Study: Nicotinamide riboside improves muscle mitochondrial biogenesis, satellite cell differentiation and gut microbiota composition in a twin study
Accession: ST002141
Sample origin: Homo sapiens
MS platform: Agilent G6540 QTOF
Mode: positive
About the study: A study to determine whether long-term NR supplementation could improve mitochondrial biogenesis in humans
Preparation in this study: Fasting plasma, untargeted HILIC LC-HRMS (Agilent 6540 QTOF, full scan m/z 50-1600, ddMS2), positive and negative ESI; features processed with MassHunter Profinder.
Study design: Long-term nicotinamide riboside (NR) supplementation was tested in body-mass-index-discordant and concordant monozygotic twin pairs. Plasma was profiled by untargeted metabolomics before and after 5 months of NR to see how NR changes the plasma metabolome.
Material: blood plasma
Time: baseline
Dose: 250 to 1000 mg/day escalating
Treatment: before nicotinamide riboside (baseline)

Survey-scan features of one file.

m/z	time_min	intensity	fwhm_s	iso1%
474.256	2.26	5.3e2	3	-
309.298	2.26	4.8e2	10	-
680.339	2.27	1.2e3	4	64
658.359	2.27	9.4e2	5	43
644.493	2.27	6.6e2	31	-
199.129	2.27	6.2e2	15	-
347.315	2.27	5.7e2	12	-
210.159	2.27	4.5e2	4	-
452.277	2.28	1.1e3	5	-
242.222	2.28	8.0e2	24	-
784.586	2.28	4.8e2	19	-
378.323	2.29	8.5e2	3	-
158.067	2.29	5.8e2	7	-
398.374	2.29	4.0e2	24	-
436.185	2.30	5.8e2	3	-
365.344	2.30	5.4e2	16	-
213.196	2.30	5.2e2	13	-
288.100	2.30	4.3e2	6	-
185.164	2.30	4.0e2	7	-
498.404	2.30	3.9e2	7	-
147.982	2.30	3.8e2	3	-
300.144	2.31	8.2e2	7	-
524.371	2.31	6.3e2	7	-
364.141	2.31	4.3e2	4	-
466.299	2.32	1.1e3	4	-
195.149	2.32	6.0e2	7	-
396.359	2.32	5.2e2	12	-
675.676	2.32	5.0e2	21	-
139.050	2.32	5.0e2	13	-
665.459	2.32	4.8e2	14	-
262.253	2.32	4.8e2	20	-
330.190	2.32	4.4e2	5	-
196.145	2.32	4.0e2	9	-
288.290	2.34	1.8e3	108	-
439.382	2.34	1.4e3	92	-
333.299	2.34	7.2e2	15	-
234.221	2.34	6.3e2	10	-
488.279	2.34	5.9e2	4	-
351.328	2.34	5.5e2	9	-
786.600	2.34	4.2e2	9	-
537.535	2.35	1.1e3	68	-
312.155	2.35	6.8e2	7	-
422.346	2.35	6.2e2	6	-
301.116	2.35	4.3e2	6	-
250.143	2.36	1.7e3	5	-
92.933	2.36	4.5e2	6	-
629.503	2.36	4.1e2	9	-
251.154	2.37	6.5e2	5	-
688.520	2.37	6.1e2	7	-
528.423	2.37	4.1e2	7	-
266.223	2.38	7.0e2	48	-
391.286	2.38	5.4e2	17	-
521.268	2.38	5.2e2	4	-
208.169	2.40	5.9e2	13	-
234.224	2.40	4.6e2	6	-
156.110	2.40	4.5e2	6	-
277.196	2.40	4.4e2	12	-
746.564	2.40	4.2e2	4	-
541.451	2.41	8.4e2	9	-
584.472	2.42	1.3e3	59	-
336.315	2.42	1.1e3	42	-
317.150	2.42	8.5e2	6	-
155.082	2.42	7.5e2	6	-
615.486	2.42	5.7e2	22	-
288.226	2.42	4.7e2	7	-
169.133	2.42	4.0e2	8	-
313.327	2.42	4.0e2	7	-
203.064	2.43	7.7e2	7	-
364.142	2.43	4.9e2	6	-
391.342	2.44	7.2e2	31	-
523.288	2.44	6.7e2	4	-
378.327	2.44	5.7e2	13	-
410.347	2.44	4.2e2	8	-
454.374	2.44	4.2e2	9	-
732.551	2.44	4.1e2	8	-
109.076	2.45	7.8e2	4	-
208.133	2.45	6.0e2	7	-
282.282	2.45	4.4e2	6	-
659.515	2.45	4.3e2	19	-
326.145	2.46	8.0e2	5	-
223.216	2.46	5.7e2	12	-
222.112	2.46	4.8e2	33	-
168.123	2.47	6.4e2	19	-
123.054	2.47	6.0e2	12	-
385.349	2.47	4.5e2	32	-
440.384	2.48	5.5e2	37	-
213.197	2.48	4.9e2	10	-
237.231	2.49	6.5e2	4	-
171.149	2.49	4.7e2	22	-
80.947	2.49	4.4e2	10	-
300.203	2.49	4.3e2	10	-
498.400	2.49	4.1e2	6	-
377.326	2.50	1.2e3	84	-
158.117	2.50	8.0e2	4	-
229.199	2.50	4.8e2	12	-
158.965	2.51	6.2e2	6	-
708.497	2.51	4.6e2	36	-
283.176	2.51	4.6e2	6	-
381.342	2.52	5.0e2	20	-
198.159	2.52	4.7e2	6	-
365.347	2.52	4.1e2	9	-
364.339	2.53	1.4e3	4	-
672.526	2.53	5.6e2	10	-
484.406	2.53	4.5e2	5	-
156.114	2.53	4.5e2	9	-
210.159	2.53	4.1e2	9	-
260.151	2.54	1.4e3	4	-
409.371	2.54	7.7e2	16	-
195.185	2.54	6.4e2	18	-
181.133	2.54	6.1e2	15	-
280.237	2.54	5.1e2	9	-
157.136	2.54	4.8e2	7	-
272.233	2.55	5.2e2	16	-
255.098	2.55	5.1e2	3	-
139.052	2.56	4.1e2	9	-
279.167	2.57	7.6e2	6	-
386.122	2.57	6.1e2	7	-
195.148	2.57	6.0e2	4	-
288.229	2.57	5.5e2	4	-
131.162	2.57	4.1e2	26	-
259.014	2.58	1.3e3	5	-
122.081	2.58	1.2e3	12	-
658.504	2.58	8.5e2	6	-
382.379	2.58	8.4e2	30	-
145.985	2.58	8.1e2	14	-
319.286	2.58	7.5e2	7	-
126.111	2.58	4.0e2	7	-
141.102	2.58	4.0e2	7	-
212.143	2.59	1.1e3	15	-
359.124	2.59	9.1e2	8	-
199.127	2.59	8.7e2	17	-
425.367	2.59	8.3e2	37	-
391.284	2.59	6.8e2	24	-
226.182	2.59	6.3e2	7	-
497.344	2.59	5.4e2	13	-
301.118	2.59	5.2e2	17	-
378.322	2.59	5.2e2	7	-
289.292	2.59	5.1e2	13	-
300.040	2.59	5.0e2	4	-
162.127	2.59	4.7e2	7	-
64.016	2.60	2.2e3	7	-
190.050	2.60	1.9e3	4	-
302.196	2.60	9.0e2	6	-
585.269	2.60	6.5e2	12	-
565.567	2.60	6.1e2	18	-
644.494	2.60	5.8e2	13	-
524.373	2.60	5.5e2	20	-
347.316	2.60	4.6e2	4	-
266.105	2.60	3.9e2	7	-
584.263	2.61	6.3e2	8	-
178.089	2.61	5.4e2	5	-
153.138	2.61	3.9e2	18	-
784.584	2.61	3.9e2	9	-
288.089	2.61	3.9e2	11	-
372.270	2.62	4.5e2	12	-
410.348	2.62	4.1e2	15	-
111.055	2.62	3.8e2	7	-
496.421	2.64	2.2e3	99	-
193.142	2.64	6.5e2	13	-
206.190	2.64	4.8e2	8	-
92.933	2.64	4.0e2	13	-
195.149	2.65	5.3e2	3	-
309.296	2.65	5.0e2	10	-
454.383	2.65	4.6e2	5	-
150.128	2.65	4.2e2	12	-
174.998	2.65	4.1e2	18	-
542.426	2.65	3.8e2	6	-
209.102	2.66	1.9e3	4	-
231.083	2.66	1.1e3	6	-
143.118	2.66	9.4e2	10	-
59.060	2.66	5.7e2	12	-
210.162	2.66	4.5e2	16	-
157.170	2.66	4.3e2	26	-
394.319	2.66	4.0e2	6	-
172.097	2.66	3.9e2	16	-
226.129	2.67	8.2e2	2	-
229.195	2.67	5.3e2	5	-
358.091	2.67	4.4e2	7	-
663.454	2.68	2.2e3	105	-
644.496	2.68	1.0e3	23	-
283.175	2.68	5.2e2	12	-
436.185	2.68	5.0e2	7	-
251.156	2.68	4.3e2	9	-
381.340	2.69	6.2e2	12	-
234.097	2.69	5.7e2	10	-
319.283	2.69	4.6e2	9	-
256.174	2.69	4.2e2	17	-
257.221	2.70	6.9e2	13	-
364.310	2.70	4.3e2	7	-
498.403	2.70	4.1e2	6	-
629.499	2.70	3.9e2	9	-
688.518	2.70	3.9e2	9	-
89.060	2.71	5.9e2	29	-
242.222	2.72	7.0e2	5	-
243.134	2.72	7.0e2	20	-
316.320	2.72	6.0e2	8	-
192.102	2.72	5.9e2	4	-
211.142	2.72	4.7e2	4	-
682.355	2.74	1.2e3	5	31
660.374	2.74	9.8e2	5	41
